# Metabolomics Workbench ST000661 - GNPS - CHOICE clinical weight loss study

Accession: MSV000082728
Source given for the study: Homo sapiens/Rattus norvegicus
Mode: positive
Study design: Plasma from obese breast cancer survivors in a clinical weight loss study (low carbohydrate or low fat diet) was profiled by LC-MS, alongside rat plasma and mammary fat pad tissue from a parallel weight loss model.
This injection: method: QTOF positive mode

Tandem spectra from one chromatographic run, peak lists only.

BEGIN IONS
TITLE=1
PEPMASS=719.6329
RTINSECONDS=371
86.0985 2
125.0014 5
184.0737 100
185.0767 30
186.0778 11
701.5851 4
717.3352 2
END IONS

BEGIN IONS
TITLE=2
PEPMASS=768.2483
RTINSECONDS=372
86.0993 2
104.1093 2
125.0014 26
166.0617 5
183.9529 1
184.0737 100
184.7760 2
184.8575 9
184.9408 1
184.9677 2
185.0759 4
185.8396 2
186.8120 1
478.3259 9
496.3361 12
496.3603 4
502.3237 8
575.5070 7
758.5648 97
759.5675 38
760.5796 20
END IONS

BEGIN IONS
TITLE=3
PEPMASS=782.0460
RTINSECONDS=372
86.0973 2
125.0008 9
146.9847 1
184.0736 100
185.0721 2
496.3311 3
496.3612 1
526.3274 3
576.5111 2
598.4794 4
598.5026 4
722.4503 1
722.4895 8
763.6168 2
780.0475 1
780.0750 11
780.1169 1
780.1484 2
END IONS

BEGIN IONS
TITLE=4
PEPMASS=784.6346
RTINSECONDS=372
86.0986 2
125.0004 4
184.0740 100
185.0769 33
186.0783 12
782.0934 6
END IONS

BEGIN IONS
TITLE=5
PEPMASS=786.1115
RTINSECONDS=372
125.0006 6
184.0735 100
185.0760 41
186.0782 27
187.0812 3
479.3264 2
784.5775 21
END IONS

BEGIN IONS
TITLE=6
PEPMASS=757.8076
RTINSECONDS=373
125.0010 5
184.0732 100
185.0787 8
186.0795 5
502.3214 4
755.2314 2
756.1323 6
756.1598 6
756.2059 2
757.8096 5
END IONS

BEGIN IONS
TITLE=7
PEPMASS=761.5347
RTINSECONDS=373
125.0003 4
184.0738 100
185.0764 39
186.0779 27
187.0809 4
759.1717 4
END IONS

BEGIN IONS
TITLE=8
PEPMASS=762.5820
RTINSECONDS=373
125.0007 1
184.0738 17
185.0770 7
186.0788 8
187.0804 2
760.1642 1
762.5807 100
END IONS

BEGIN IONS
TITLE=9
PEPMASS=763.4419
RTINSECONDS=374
125.0016 5
184.0738 100
184.0967 4
185.0749 55
185.0914 8
186.0803 78
187.0800 19
188.0846 12
761.1898 12
END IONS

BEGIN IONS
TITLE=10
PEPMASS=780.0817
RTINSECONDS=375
184.0725 70
185.0735 4
478.3418 8
504.3482 8
721.5257 5
758.5645 100
759.5644 50
759.5933 83
760.5782 34
777.5269 10
END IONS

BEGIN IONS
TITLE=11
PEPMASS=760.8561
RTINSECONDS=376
86.0982 3
125.0001 6
184.0735 100
185.0760 51
186.0777 25
497.3441 1
498.3462 1
758.1648 12
END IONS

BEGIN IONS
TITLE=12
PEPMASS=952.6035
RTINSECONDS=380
184.0727 12
758.5688 100
952.5933 18
END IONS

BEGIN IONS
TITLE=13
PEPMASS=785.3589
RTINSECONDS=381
86.0978 2
124.9999 5
184.0730 100
185.0757 11
522.3510 1
782.0936 2
783.1028 4
END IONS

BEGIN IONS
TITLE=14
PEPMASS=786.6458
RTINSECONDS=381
86.0984 2
125.0000 4
184.0735 100
185.0761 39
186.0775 16
784.0990 9
END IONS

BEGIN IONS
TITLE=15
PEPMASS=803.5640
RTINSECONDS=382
86.0995 1
124.9991 5
184.0736 56
185.0759 25
186.0774 10
443.2515 2
502.3238 2
502.3393 6
504.3374 10
601.5182 4
603.5455 3
663.4511 4
786.5924 28
801.0037 2
803.5710 100
END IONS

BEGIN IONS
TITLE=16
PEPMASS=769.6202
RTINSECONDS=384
124.9993 2
184.0731 41
185.0771 3
328.2961 2
579.5323 16
580.5359 100
626.5187 2
627.5233 2
628.5222 5
710.4879 1
752.5557 5
END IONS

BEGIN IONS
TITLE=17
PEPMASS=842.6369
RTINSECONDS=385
184.0732 24
659.5042 3
783.4849 1
783.5251 1
784.5834 100
END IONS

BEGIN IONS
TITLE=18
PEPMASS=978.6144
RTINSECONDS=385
184.0724 12
784.5859 100
978.6129 16
END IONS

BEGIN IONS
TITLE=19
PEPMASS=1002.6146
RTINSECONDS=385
184.0725 14
784.5760 2
808.5847 100
1002.6256 12
END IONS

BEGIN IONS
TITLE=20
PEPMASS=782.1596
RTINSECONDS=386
125.0006 6
184.0735 100
184.0980 4
185.0827 3
492.3480 5
510.3601 5
772.5735 3
772.6002 16
END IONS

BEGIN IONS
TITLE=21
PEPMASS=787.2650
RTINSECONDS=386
86.0987 2
125.0007 5
184.0734 100
185.0769 27
186.0789 11
772.5781 8
784.0835 4
784.1181 2
784.5912 12
785.0822 6
785.5781 8
END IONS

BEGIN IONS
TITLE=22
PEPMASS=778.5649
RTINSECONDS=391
125.0006 12
184.0747 100
443.2642 3
480.3406 8
502.3366 4
579.4968 2
579.5345 56
595.5298 4
601.5225 17
609.5213 1
637.5139 76
742.5596 7
742.5864 17
742.6456 2
766.5912 5
END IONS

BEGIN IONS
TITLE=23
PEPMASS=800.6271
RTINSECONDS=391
125.0067 1
184.0737 42
185.0777 4
185.0938 1
186.0759 3
186.0977 2
502.3219 2
605.4865 2
742.5729 100
768.5874 2
798.0161 3
END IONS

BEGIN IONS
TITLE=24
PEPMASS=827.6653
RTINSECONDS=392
86.0994 1
124.9982 1
184.0735 42
185.0776 2
445.3091 1
463.3314 11
465.3463 1
628.5405 1
768.5944 2
769.5936 20
809.6525 5
809.6891 1
811.5939 2
811.6271 1
827.6610 100
END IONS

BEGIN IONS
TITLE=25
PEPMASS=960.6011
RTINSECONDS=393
184.0737 16
766.5754 100
768.5542 1
960.6022 14
END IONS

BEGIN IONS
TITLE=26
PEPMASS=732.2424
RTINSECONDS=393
86.0977 2
125.0019 5
184.0738 100
184.0989 2
185.0755 3
713.5924 4
713.6207 1
714.5958 4
729.3170 3
730.3126 1
END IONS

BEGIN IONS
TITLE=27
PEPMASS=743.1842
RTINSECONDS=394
86.0988 2
125.0006 4
166.0632 1
184.0739 100
185.0766 3
480.3442 2
502.3272 4
601.5199 12
602.5181 4
734.5698 2
740.2205 3
END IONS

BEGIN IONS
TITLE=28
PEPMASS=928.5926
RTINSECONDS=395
125.0025 3
184.0741 35
734.5686 100
810.6018 10
928.5986 12
END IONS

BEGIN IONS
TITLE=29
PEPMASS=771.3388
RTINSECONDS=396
124.9999 9
166.0583 2
184.0732 100
184.9723 2
185.0757 14
186.0759 10
585.5209 3
585.7053 1
761.5830 8
762.5757 6
762.6245 2
764.6028 3
768.1806 3
768.5876 28
768.6220 3
769.1555 3
769.5957 3
END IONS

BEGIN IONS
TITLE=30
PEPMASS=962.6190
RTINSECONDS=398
184.0750 10
768.5848 100
768.6404 4
962.6227 11
END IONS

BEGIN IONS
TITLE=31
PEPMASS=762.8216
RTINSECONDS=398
86.0987 3
125.0005 7
184.0741 100
185.0765 51
186.0783 26
497.3443 1
498.3459 1
760.1772 11
END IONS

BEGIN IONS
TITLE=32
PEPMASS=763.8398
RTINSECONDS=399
125.0003 4
184.0738 100
185.0768 43
186.0779 32
187.0809 4
761.1694 6
END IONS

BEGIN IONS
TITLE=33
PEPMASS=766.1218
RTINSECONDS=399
86.1009 4
125.0004 11
184.0732 100
185.0767 41
186.0755 28
187.0816 11
579.5278 5
580.5119 12
580.5348 74
581.5505 6
625.5159 27
763.5941 13
763.6720 6
END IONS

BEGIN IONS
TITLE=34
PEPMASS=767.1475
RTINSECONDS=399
86.1003 5
124.9929 3
184.0735 100
341.3126 4
579.5715 2
581.5359 10
623.5621 5
625.5183 57
626.5351 5
764.1407 8
END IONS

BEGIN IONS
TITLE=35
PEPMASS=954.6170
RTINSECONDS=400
184.0736 11
760.5850 100
954.6128 18
END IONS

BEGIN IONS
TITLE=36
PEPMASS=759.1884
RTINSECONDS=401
86.0977 3
125.0010 6
184.0733 100
185.0763 12
496.3418 1
740.6147 3
756.2052 1
END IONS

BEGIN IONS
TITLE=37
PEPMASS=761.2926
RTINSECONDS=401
86.0983 3
125.0001 6
184.0735 100
185.0765 6
496.3348 1
758.1750 3
759.2132 1
END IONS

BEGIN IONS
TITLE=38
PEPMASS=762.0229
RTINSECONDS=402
86.0986 2
125.0006 5
184.0739 100
185.0767 18
759.1711 3
END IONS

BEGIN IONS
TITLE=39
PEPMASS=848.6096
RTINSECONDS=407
162.9601 2
184.0740 22
185.0740 1
665.4762 3
788.4964 8
789.4803 25
848.6149 100
END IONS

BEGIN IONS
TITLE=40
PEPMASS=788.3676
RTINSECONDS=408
86.0987 2
125.0002 5
184.0736 100
185.0769 19
186.0784 3
785.1122 2
786.0811 1
786.1168 1
END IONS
